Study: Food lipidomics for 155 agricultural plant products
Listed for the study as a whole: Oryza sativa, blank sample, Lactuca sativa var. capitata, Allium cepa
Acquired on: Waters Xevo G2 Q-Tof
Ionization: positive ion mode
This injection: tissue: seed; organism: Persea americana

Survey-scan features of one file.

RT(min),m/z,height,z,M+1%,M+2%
0.69,442.2779,5.8e2,-,-,-
0.69,433.2470,5.7e2,-,-,-
0.69,449.2507,4.4e2,-,-,-
0.69,171.1395,4.3e2,-,-,-
0.69,397.2273,4.0e2,-,-,-
0.69,249.2218,1.1e3,-,-,-
0.69,427.2694,6.2e2,-,-,-
0.69,303.1928,6.0e2,-,-,-
0.69,395.2765,3.9e2,-,-,-
0.69,312.2595,5.5e2,-,-,-
0.69,385.2584,4.0e2,-,-,-
0.70,385.2652,7.7e2,-,-,-
0.70,428.2895,5.3e2,-,-,-
0.70,288.2886,4.8e2,-,-,-
0.70,327.2563,6.9e2,-,-,-
0.70,405.2331,3.8e2,-,-,-
0.70,865.1951,3.6e2,-,-,-
0.71,155.9776,7.7e2,-,-,-
0.71,458.3147,7.2e2,-,-,-
0.71,149.9301,7.1e2,-,-,-
0.71,324.2285,4.3e2,-,-,-
0.71,139.1172,3.4e2,-,-,-
0.72,414.2826,6.0e2,-,-,-
0.72,275.2024,4.5e2,-,-,-
0.72,195.1370,3.7e2,-,-,-
0.72,365.2304,5.5e2,-,-,-
0.72,128.1073,3.6e2,-,-,-
0.72,393.2603,3.4e2,-,-,-
0.73,349.2370,9.9e2,-,-,-
0.73,331.2320,5.2e2,-,-,-
0.73,395.2845,3.6e2,-,-,-
0.73,333.2454,3.6e2,-,-,-
0.73,442.3175,3.6e2,-,-,-
0.73,193.1189,3.5e2,-,-,-
0.73,412.2724,6.7e2,-,-,-
0.73,170.1226,4.2e2,-,-,-
0.73,396.2402,3.9e2,-,-,-
0.73,323.2215,1.4e3,-,-,-
0.73,259.1672,7.2e2,-,-,-
0.73,229.1920,6.1e2,-,-,-
0.73,335.2559,5.4e2,-,-,-
0.73,135.1167,4.5e2,-,-,-
0.74,329.2693,1.8e3,1,33,-
0.74,306.2135,9.0e2,-,-,-
0.74,171.1539,4.6e2,-,-,-
0.74,303.1980,4.3e2,-,-,-
0.74,201.1685,3.9e2,-,-,-
0.74,427.2667,6.2e2,-,-,-
0.74,321.2021,4.2e2,-,-,-
0.75,430.3122,4.7e2,-,-,-
0.75,243.1772,4.4e2,-,-,-
0.75,365.2381,4.2e2,-,-,-
0.75,201.1628,5.3e2,-,-,-
0.76,265.2159,1.5e3,-,-,-
0.76,171.1507,8.7e2,-,-,-
0.76,337.2077,5.0e2,-,-,-
0.76,325.2357,4.9e2,-,-,-
0.76,195.1400,4.5e2,-,-,-
0.76,268.1929,4.5e2,-,-,-
0.76,415.2576,3.9e2,-,-,-
0.76,199.1699,3.6e2,-,-,-
0.76,283.2286,3.4e2,-,-,-
0.76,289.2140,7.2e2,-,-,-
0.76,410.2608,4.6e2,-,-,-
0.76,485.3349,3.3e2,-,-,-
0.76,267.1830,1.5e3,-,-,-
0.76,247.2055,1.3e3,-,-,-
0.76,317.2471,8.8e2,-,-,-
0.76,315.2310,8.6e2,-,-,-
0.76,369.2585,6.8e2,-,-,-
0.77,323.2227,1.3e3,-,-,-
0.77,233.1559,6.3e2,-,-,-
0.77,144.9811,4.9e2,-,-,-
0.77,308.2365,4.5e2,-,-,-
0.77,291.2288,4.0e2,-,-,-
0.77,310.2357,6.3e2,-,-,-
0.77,318.2487,4.8e2,-,-,-
0.78,182.9889,5.8e2,-,-,-
0.78,427.2734,5.5e2,-,-,-
0.78,128.1075,4.3e2,-,-,-
0.78,233.1932,3.3e2,-,-,-
0.78,268.1909,9.7e2,-,-,-
0.79,149.9314,9.7e2,-,-,-
0.79,163.1493,3.8e2,-,-,-
0.79,325.2434,3.7e2,-,-,-
0.79,171.1467,7.0e2,-,-,-
0.79,259.1710,5.1e2,-,-,-
0.79,400.2652,9.9e2,-,-,-
0.79,414.2873,4.9e2,-,-,-
0.79,135.1198,3.3e2,-,-,-
0.80,235.1686,5.7e2,-,-,-
0.80,327.2508,6.7e2,-,-,-
0.80,229.1961,6.5e2,-,-,-
0.80,321.2064,5.2e2,-,-,-
0.80,301.1830,3.3e2,-,-,-
0.81,182.9849,6.7e2,-,-,-
0.81,269.1982,5.2e2,-,-,-
0.81,446.3061,5.1e2,-,-,-
0.81,233.1511,4.9e2,-,-,-
0.81,396.2429,4.6e2,-,-,-
0.81,410.2583,4.6e2,-,-,-
0.81,387.2753,4.3e2,-,-,-
0.81,395.2799,3.4e2,-,-,-
0.81,367.2524,9.7e2,-,-,-
0.81,190.9547,7.1e2,-,-,-
0.81,351.2555,5.9e2,-,-,-
0.81,195.1392,5.4e2,-,-,-
0.81,187.1501,4.4e2,-,-,-
0.82,149.9338,7.1e2,-,-,-
0.82,337.1924,6.9e2,-,-,-
0.82,261.1896,5.6e2,-,-,-
0.82,428.2978,3.3e2,-,-,-
0.82,281.2050,4.9e2,-,-,-
0.82,353.2707,3.8e2,-,-,-
0.82,442.3167,3.5e2,-,-,-
0.82,444.2983,1.5e3,-,-,-
0.82,449.2564,4.2e2,-,-,-
0.82,171.1384,3.5e2,-,-,-
0.82,219.1761,3.5e2,-,-,-
0.83,288.2929,6.5e2,-,-,-
0.83,372.2765,5.6e2,-,-,-
0.83,393.2597,4.8e2,-,-,-
0.83,324.2300,4.5e2,-,-,-
0.83,273.2179,3.9e2,-,-,-
0.83,405.2284,3.8e2,-,-,-
0.83,377.2697,3.7e2,-,-,-
0.83,472.3287,3.6e2,-,-,-
0.83,247.2027,1.4e3,-,-,-
0.83,249.2209,8.1e2,-,-,-
0.83,333.2398,7.4e2,-,-,-
0.83,262.1929,4.4e2,-,-,-
0.84,268.1905,9.8e2,-,-,-
0.84,291.2358,7.1e2,-,-,-
0.84,155.9739,4.2e2,-,-,-
0.84,133.1002,3.4e2,-,-,-
0.84,387.2690,4.9e2,-,-,-
0.85,135.1175,6.3e2,-,-,-
0.85,364.2136,4.2e2,-,-,-
0.85,281.2119,6.1e2,-,-,-
0.85,129.1045,4.8e2,-,-,-
0.85,446.2884,4.7e2,-,-,-
0.85,334.2475,4.7e2,-,-,-
0.85,144.9841,4.1e2,-,-,-
0.85,244.2648,3.7e2,-,-,-
0.86,351.2507,8.3e2,-,-,-
0.86,372.2856,3.4e2,-,-,-
0.86,197.0016,1.1e3,-,-,-
0.86,171.1498,6.1e2,-,-,-
0.86,315.2326,5.7e2,-,-,-
0.86,444.2910,7.1e2,-,-,-
0.86,347.2287,5.7e2,-,-,-
0.86,182.9858,4.5e2,-,-,-
0.87,249.2154,6.8e2,-,-,-
0.87,261.1819,4.4e2,-,-,-
0.87,364.2212,4.1e2,-,-,-
0.87,321.2002,3.6e2,-,-,-
0.87,425.0844,3.5e2,-,-,-
0.87,209.0798,1.6e3,-,-,-
0.87,446.3128,7.6e2,-,-,-
0.87,427.0871,5.0e2,-,-,-
0.87,277.2149,4.7e2,-,-,-
0.87,165.1248,4.5e2,-,-,-
0.87,230.2479,4.0e2,-,-,-
0.87,372.2731,3.7e2,-,-,-
0.88,320.1930,1.3e3,-,-,-
0.88,350.2307,7.1e2,-,-,-
0.88,341.1747,6.5e2,-,-,-
0.88,171.1545,6.5e2,-,-,-
0.89,235.0962,1.4e3,-,-,-
0.89,188.9571,8.6e2,-,-,-
0.89,335.2593,4.3e2,1,24,-
0.94,275.2376,1.4e3,-,-,-
0.94,337.2805,6.4e2,-,-,-
0.96,354.2690,7.1e2,-,-,-
0.96,153.1277,3.3e2,-,-,-
1.00,352.2493,1.7e3,-,-,-
1.00,159.1172,1.6e3,-,-,-
1.00,369.2620,1.5e3,-,-,-
1.00,262.1895,1.4e3,-,-,-
1.00,243.1712,1.2e3,-,-,-
1.00,275.2033,1.1e3,-,-,-
1.00,655.4743,7.6e2,-,-,-
1.00,225.1644,5.7e2,-,-,-
1.00,280.2094,4.0e2,-,-,-
1.00,185.1330,3.3e2,-,-,-
1.04,145.1011,1.6e3,-,-,-
1.04,219.1741,1.4e3,-,-,-
1.04,207.1732,1.2e3,-,-,-
1.04,331.2443,1.0e3,-,-,-
1.04,221.1183,8.9e2,-,-,-
1.04,294.2085,7.5e2,-,-,-
1.04,129.0538,4.9e2,-,-,-
1.04,199.1490,4.8e2,-,-,-
1.04,135.0786,4.6e2,-,-,-
1.07,293.2475,1.3e3,-,-,-
1.07,149.9288,6.5e2,-,-,-
1.07,355.2862,5.3e2,-,-,-
1.07,257.2245,4.4e2,-,-,-
1.10,363.1948,1.4e3,-,-,-
1.10,319.2569,4.9e2,-,-,-
1.10,227.2027,4.4e2,-,-,-
1.12,357.2908,1.4e3,-,-,-
1.12,387.2675,1.0e3,-,-,-
1.12,243.2080,7.4e2,-,-,-
1.12,215.1466,5.6e2,-,-,-
1.12,207.1603,5.2e2,-,-,-
1.16,358.2999,1.7e3,-,-,-
1.16,353.2664,1.5e3,-,-,-
1.16,233.1548,1.5e3,-,-,-
1.16,151.1118,1.4e3,-,-,-
1.16,125.0965,1.2e3,-,-,-
1.16,165.1276,1.2e3,-,-,-
1.16,123.0800,8.2e2,-,-,-
1.16,393.2652,7.6e2,-,-,-
1.16,177.1286,5.4e2,-,-,-
1.16,469.3258,4.6e2,-,-,-
1.16,149.0973,4.5e2,-,-,-
1.19,151.1462,1.7e3,-,-,-
1.19,247.1616,1.5e3,-,-,-
1.19,165.1639,1.3e3,-,-,-
1.19,371.2815,1.2e3,-,-,-
1.19,255.2068,7.3e2,-,-,-
1.19,201.1609,6.6e2,-,-,-
1.19,113.0959,6.4e2,-,-,-
1.19,179.1421,5.6e2,-,-,-
1.19,262.1931,4.4e2,-,-,-
1.23,167.1442,1.7e3,-,-,-
1.23,433.1511,1.2e3,-,-,-
1.23,233.1855,8.0e2,-,-,-
1.23,329.2601,7.6e2,-,-,-
1.23,111.0829,6.8e2,-,-,-
1.23,416.2724,6.3e2,-,-,-
1.23,155.1448,4.9e2,-,-,-
1.27,227.1796,1.1e3,-,-,-
1.27,411.2742,9.3e2,-,-,-
1.27,275.2377,9.0e2,-,-,-
1.27,386.2781,8.8e2,-,-,-
1.27,287.1947,6.3e2,-,-,-
1.27,429.2809,4.4e2,-,-,-
1.27,405.2186,3.9e2,-,-,-
1.30,396.2816,1.8e3,-,-,-
1.30,279.1613,1.5e3,-,-,-
1.30,378.2747,9.2e2,-,-,-
1.30,412.3047,8.7e2,-,-,-
1.30,264.2073,8.0e2,-,-,-
1.30,245.2318,5.6e2,-,-,-
1.32,395.2822,1.7e3,-,-,-
1.32,303.2673,1.3e3,-,-,-
1.32,402.2773,1.2e3,-,-,-
1.32,171.1482,9.7e2,-,-,-
1.32,304.2749,4.9e2,-,-,-
1.32,343.2667,4.3e2,-,-,-
1.32,373.2934,3.7e2,-,-,-
1.34,361.2732,1.3e3,-,-,-
1.34,113.0613,5.0e2,-,-,-
1.34,196.9993,4.3e2,-,-,-
1.35,395.2778,1.6e3,-,-,-
1.35,339.2890,1.1e3,-,-,-
1.35,471.3414,9.6e2,-,-,-
1.35,170.1294,8.0e2,-,-,-
1.37,338.2323,1.5e3,-,-,-
1.37,335.2606,1.5e3,-,-,-
1.37,261.1859,1.4e3,-,-,-
1.37,217.1970,1.3e3,-,-,-
1.37,300.2404,9.7e2,-,-,-
1.37,264.2030,6.9e2,-,-,-
1.37,421.2968,5.8e2,-,-,-
1.37,193.1921,4.1e2,-,-,-
1.37,321.2868,4.1e2,-,-,-
1.39,269.2411,1.2e3,-,-,-
1.39,659.4858,4.5e2,-,-,-
1.39,207.1580,4.1e2,-,-,-
1.39,182.9885,4.0e2,-,-,-
1.42,297.2097,1.3e3,-,-,-
1.42,121.0945,7.9e2,-,-,-
1.42,442.3161,4.9e2,-,-,-
1.46,190.9595,6.8e2,-,-,-
1.50,334.2470,8.3e2,-,-,-
1.50,338.2728,3.3e2,-,-,-
1.53,333.2405,1.3e3,-,-,-
1.53,259.2419,5.5e2,-,-,-
1.53,357.2899,4.5e2,-,-,-
1.56,277.2544,1.6e3,-,-,-
1.56,370.2957,1.6e3,-,-,-
1.56,419.2780,1.3e3,-,-,-
1.56,336.2555,5.4e2,-,-,-
1.60,359.2560,1.8e3,-,-,-
1.60,300.2431,9.8e2,-,-,-
1.60,193.1988,8.2e2,-,-,-
1.60,377.2537,8.1e2,-,-,-
1.60,165.1320,6.8e2,-,-,-
1.60,193.1234,5.4e2,-,-,-
1.63,143.0718,1.8e3,-,-,-
1.63,129.0573,1.8e3,-,-,-
1.63,151.1125,1.4e3,-,-,-
1.63,105.0703,1.3e3,-,-,-
1.63,113.0589,9.7e2,-,-,-
1.63,179.1079,7.3e2,-,-,-
1.63,159.1172,7.3e2,-,-,-
1.63,131.0861,7.0e2,-,-,-
1.63,255.2169,7.0e2,-,-,-
1.63,435.1508,5.3e2,-,-,-
1.63,455.3528,4.4e2,-,-,-
1.63,190.9563,4.3e2,-,-,-
1.63,173.1337,4.3e2,-,-,-
1.67,309.1964,1.8e3,-,-,-
1.67,365.2099,1.7e3,-,-,-
1.67,218.2009,1.0e3,-,-,-
1.67,157.0864,7.2e2,-,-,-
1.67,368.2787,6.4e2,-,-,-
1.67,433.1571,5.4e2,-,-,-
1.67,170.1291,5.2e2,-,-,-
1.67,439.3029,3.8e2,-,-,-
1.70,297.2270,6.9e2,-,-,-
1.70,171.1519,5.4e2,-,-,-
1.73,287.2570,8.7e2,-,-,-
1.73,123.0439,3.4e2,-,-,-
1.79,339.2906,1.2e3,-,-,-
1.82,119.0861,1.3e3,-,-,-
1.82,125.0986,5.1e2,-,-,-
1.85,360.3117,7.5e2,-,-,-
1.85,363.2977,4.8e2,-,-,-
1.85,367.2565,4.7e2,-,-,-
1.85,382.2970,4.6e2,-,-,-
1.89,289.2178,8.2e2,-,-,-
1.96,281.2281,8.7e2,-,-,-
2.00,265.2135,1.3e3,-,-,-
2.03,323.2204,1.5e3,-,-,-
2.03,340.2490,1.5e3,-,-,-
2.06,129.0579,1.2e3,-,-,-
2.06,244.2130,1.2e3,-,-,-
2.06,136.1234,8.3e2,-,-,-
2.09,111.1174,1.4e3,-,-,-
2.09,149.9249,9.8e2,-,-,-
2.09,340.2875,6.5e2,-,-,-
2.09,171.1516,5.7e2,-,-,-
2.09,149.0229,5.5e2,-,-,-
2.09,193.1595,5.4e2,-,-,-
2.13,399.3249,7.2e2,-,-,-
2.17,412.3361,1.0e3,-,-,-
2.17,170.1336,5.2e2,-,-,-
2.20,171.1425,5.6e2,-,-,-
2.24,271.2423,1.9e3,-,-,-
2.24,231.1738,1.6e3,-,-,-
2.24,137.0947,1.6e3,-,-,-
2.24,119.0867,1.5e3,-,-,-
2.24,385.2924,1.4e3,-,-,-
2.24,258.2339,1.3e3,-,-,-
2.24,105.0701,1.2e3,-,-,-
2.24,162.1370,1.1e3,-,-,-
2.24,221.1526,9.0e2,-,-,-
2.24,124.1207,6.6e2,-,-,-
2.27,157.1003,1.5e3,-,-,-
2.27,103.0402,1.3e3,-,-,-
2.27,234.2321,1.2e3,-,-,-
2.27,195.1331,1.0e3,-,-,-
2.31,127.1122,3.3e2,-,-,-
2.35,717.5613,1.1e3,-,-,-
2.35,190.9600,7.9e2,-,-,-
2.38,199.1683,7.4e2,-,-,-
2.38,180.1818,3.9e2,-,-,-
2.41,119.0844,1.4e3,-,-,-
2.41,243.2155,1.1e3,-,-,-
2.41,183.1025,1.0e3,-,-,-
2.45,107.0866,1.2e3,-,-,-
2.45,170.1292,6.4e2,-,-,-
2.45,233.1934,6.2e2,-,-,-
2.48,206.1968,8.6e2,-,-,-
2.55,468.3710,7.6e2,-,-,-
2.55,291.2647,6.2e2,-,-,-
2.55,183.1502,4.9e2,-,-,-
2.55,352.2844,4.8e2,-,-,-
2.59,175.1521,1.4e3,-,-,-
2.59,566.3870,1.3e3,-,-,-
2.59,217.1946,8.6e2,-,-,-
2.63,421.2889,8.7e2,-,-,-
2.63,318.2476,5.8e2,-,-,-
2.66,207.2110,1.8e3,-,-,-
2.66,447.3115,1.4e3,-,-,-
2.66,239.2372,1.1e3,-,-,-
2.69,193.1964,1.6e3,-,-,-
2.69,377.2689,1.5e3,-,-,-
2.69,275.2753,1.2e3,-,-,-
2.69,391.2839,1.2e3,-,-,-
2.69,430.3548,7.9e2,-,-,-
2.73,137.0972,1.4e3,-,-,-
2.73,444.3881,4.4e2,-,-,-
2.73,470.3863,4.0e2,-,-,-
2.76,644.4522,7.4e2,-,-,-
2.80,311.2589,4.9e2,-,-,-
2.80,169.1346,4.0e2,-,-,-
2.82,328.3228,5.2e2,-,-,-
2.82,736.5393,4.8e2,-,-,-
2.83,391.3207,1.1e3,-,-,-
2.83,149.9327,9.6e2,-,-,-
2.84,389.3035,1.7e3,-,-,-
2.84,293.2477,1.2e3,-,-,-
2.84,263.2381,7.9e2,1,25,-
2.86,337.2732,1.7e3,-,-,-
2.86,293.2820,1.1e3,-,-,-
